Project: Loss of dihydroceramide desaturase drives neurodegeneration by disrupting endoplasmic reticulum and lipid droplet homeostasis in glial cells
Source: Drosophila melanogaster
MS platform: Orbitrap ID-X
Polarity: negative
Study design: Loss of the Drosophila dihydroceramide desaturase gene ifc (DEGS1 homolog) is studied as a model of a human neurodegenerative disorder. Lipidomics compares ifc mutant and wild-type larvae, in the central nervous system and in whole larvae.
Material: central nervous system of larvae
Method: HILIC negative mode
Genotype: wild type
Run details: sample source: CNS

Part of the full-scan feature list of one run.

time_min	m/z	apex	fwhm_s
0.21	174.956	5.9e4	7
0.21	116.928	5.4e4	7
0.25	94.981	3.4e5	13
0.25	94.980	8.0e4	19
0.25	83.025	3.7e4	7
0.25	99.020	3.2e4	7
0.28	135.945	4.4e4	9
0.28	112.985	4.3e4	9
0.28	128.035	3.4e4	9
0.31	91.022	1.2e5	11
0.31	88.040	3.6e4	24
0.37	116.928	4.9e4	36
0.40	166.054	1.2e5	17
0.40	126.905	4.4e4	19
0.40	99.020	3.8e4	11
0.43	112.985	5.0e4	11
0.43	91.030	3.9e4	15
0.47	83.025	5.0e4	13
0.53	97.041	3.5e4	26
0.56	114.936	3.1e4	19
0.62	91.022	1.3e5	17
0.62	135.945	9.6e4	21
0.62	83.025	5.7e4	9
0.62	137.940	3.6e4	21
0.65	166.054	1.2e5	25
0.74	83.025	6.5e4	12
0.74	88.040	4.0e4	31
0.74	709.464	3.5e4	7
0.77	697.463	6.9e4	5
0.77	710.471	4.8e4	7
0.77	68.014	4.5e4	49
0.77	711.475	3.5e4	14
0.80	311.169	2.8e6	7
0.80	325.184	2.7e6	7
0.80	339.200	1.9e6	7
0.80	248.080	1.1e6	8
0.80	265.148	9.3e5	7
0.80	297.153	9.0e5	7
0.80	321.174	5.1e5	7
0.80	94.981	4.6e5	31
0.80	473.283	3.1e5	7
0.80	241.072	2.5e5	8
0.80	309.174	1.6e5	7
0.80	251.096	1.4e5	7
0.80	301.015	1.1e5	8
0.80	353.200	9.9e4	7
0.80	249.078	9.6e4	7
0.80	255.088	9.5e4	7
0.80	126.905	7.1e4	25
0.80	337.205	6.5e4	7
0.80	745.504	5.2e4	7
0.80	76.970	3.8e4	34
0.80	103.040	2.8e4	45
0.83	283.264	3.0e7	8
0.83	281.249	1.0e7	7
0.83	279.233	5.4e6	7
0.83	255.229	5.1e6	7
0.83	293.176	4.1e6	7
0.83	199.170	1.2e6	5
0.83	786.529	7.9e5	7
0.83	784.513	5.3e5	7
0.83	236.106	4.4e5	7
0.83	269.249	4.2e5	7
0.83	311.296	3.9e5	8
0.83	782.498	3.0e5	7
0.83	859.534	3.0e5	7
0.83	758.497	2.9e5	7
0.83	833.519	2.9e5	8
0.83	221.155	2.6e5	7
0.83	298.239	2.6e5	7
0.83	760.513	2.5e5	7
0.83	831.504	2.4e5	7
0.83	857.519	2.3e5	7
0.83	213.186	2.2e5	8
0.83	326.270	2.0e5	5
0.83	239.129	1.3e5	7
0.83	339.327	1.2e5	5
0.83	70.816	1.0e5	7
0.83	211.018	9.5e4	5
0.83	250.145	9.2e4	5
0.83	297.243	8.7e4	7
0.83	271.228	8.6e4	8
0.83	537.489	8.2e4	5
0.83	780.484	7.8e4	7
0.83	324.254	7.3e4	5
0.83	269.212	7.2e4	8
0.83	375.034	7.1e4	7
0.83	220.147	6.8e4	7
0.83	756.484	6.7e4	7
0.83	299.259	6.6e4	7
0.83	296.223	6.1e4	5
0.83	829.487	6.0e4	8
0.83	195.139	5.9e4	8
0.83	367.358	5.8e4	7
0.83	269.140	5.6e4	5
0.83	341.269	5.4e4	7
0.83	392.761	5.4e4	7
0.83	807.502	4.5e4	5
0.83	234.064	4.2e4	7
0.83	137.940	4.1e4	14
0.83	70.312	3.6e4	7
0.83	778.467	3.6e4	8
0.83	309.169	3.3e4	17
0.83	98.025	3.0e4	47
0.83	113.035	2.8e4	42
0.83	92.025	2.7e4	36
0.83	121.041	2.7e4	45
0.86	255.233	4.8e7	7
0.86	253.218	1.2e7	7
0.86	227.202	3.8e6	7
0.86	157.123	3.6e6	5
0.86	277.217	2.3e6	7
0.86	225.186	9.8e5	7
0.86	241.218	7.3e5	7
0.86	157.121	5.2e5	7
0.86	185.154	3.6e5	8
0.86	171.137	2.9e5	7
0.86	173.494	1.9e5	8
0.86	135.945	1.5e5	14
0.86	285.126	1.4e5	5
0.86	267.233	1.4e5	7
0.86	539.505	1.2e5	5
0.86	143.107	9.9e4	7
0.86	114.936	6.8e4	27
0.86	214.189	6.7e4	5
0.86	251.202	6.3e4	5
0.86	197.155	5.9e4	5
0.86	91.030	5.5e4	27
0.86	170.986	5.5e4	8
0.86	205.160	4.2e4	7
0.86	116.934	4.1e4	14
0.86	301.238	3.8e4	7
0.86	130.931	3.7e4	25
0.86	855.500	3.1e4	7
0.86	114.935	3.0e4	13
0.86	155.108	2.8e4	8
0.86	96.970	2.6e4	12
0.88	185.155	2.4e5	7
0.88	172.142	1.8e5	7
0.88	171.102	9.0e4	8
0.88	227.129	8.3e4	10
0.88	157.052	4.0e4	13
0.88	130.087	3.6e4	43
0.88	165.019	3.6e4	5
0.88	183.139	3.4e4	7
0.88	299.202	3.2e4	5
0.88	178.051	3.1e4	21
0.91	207.012	1.6e5	5
0.91	74.025	3.4e4	36
0.91	301.217	3.2e4	5
0.94	242.176	5.5e5	10
0.94	187.096	1.5e5	10
1.00	157.087	8.9e4	8
1.02	283.264	1.6e8	7
1.02	400.307	1.2e7	5
1.02	384.312	1.1e7	5
1.02	357.301	8.0e6	5
1.02	403.306	4.8e6	5
1.02	417.322	2.7e6	5
1.02	401.291	2.1e6	5
1.02	393.278	1.9e6	5
1.02	716.524	1.7e6	7
1.02	173.495	1.5e6	5
1.02	239.060	1.4e6	7
1.02	375.312	1.3e6	5
1.02	714.508	1.3e6	7
1.02	223.028	1.2e6	7
1.02	372.275	1.2e6	5
1.02	715.609	1.1e6	5
1.02	742.539	1.1e6	7
1.02	165.041	1.0e6	8
1.02	712.492	1.0e6	7
1.02	697.291	9.9e5	7
1.02	329.270	9.1e5	5
1.02	313.079	8.4e5	7
1.02	311.296	8.3e5	5
1.02	94.981	8.2e5	17
1.02	284.260	8.1e5	5
1.02	687.545	7.4e5	5
1.02	688.492	6.9e5	7
1.02	740.524	5.8e5	7
1.02	70.816	5.4e5	7
1.02	91.022	5.3e5	7
1.02	726.545	4.5e5	7
1.02	655.422	4.0e5	7
1.02	443.248	4.0e5	5
1.02	166.054	3.9e5	7
1.02	744.554	3.9e5	10
1.02	149.061	3.4e5	8
1.02	245.007	3.4e5	7
1.02	299.026	3.2e5	7
1.02	404.302	3.1e5	5
1.02	738.508	2.7e5	5
1.02	536.505	2.6e5	7
1.02	389.290	2.6e5	7
1.02	149.009	2.5e5	12
1.02	297.047	2.2e5	7
1.02	93.009	2.1e5	12
1.02	418.318	2.0e5	5
1.02	225.025	1.9e5	7
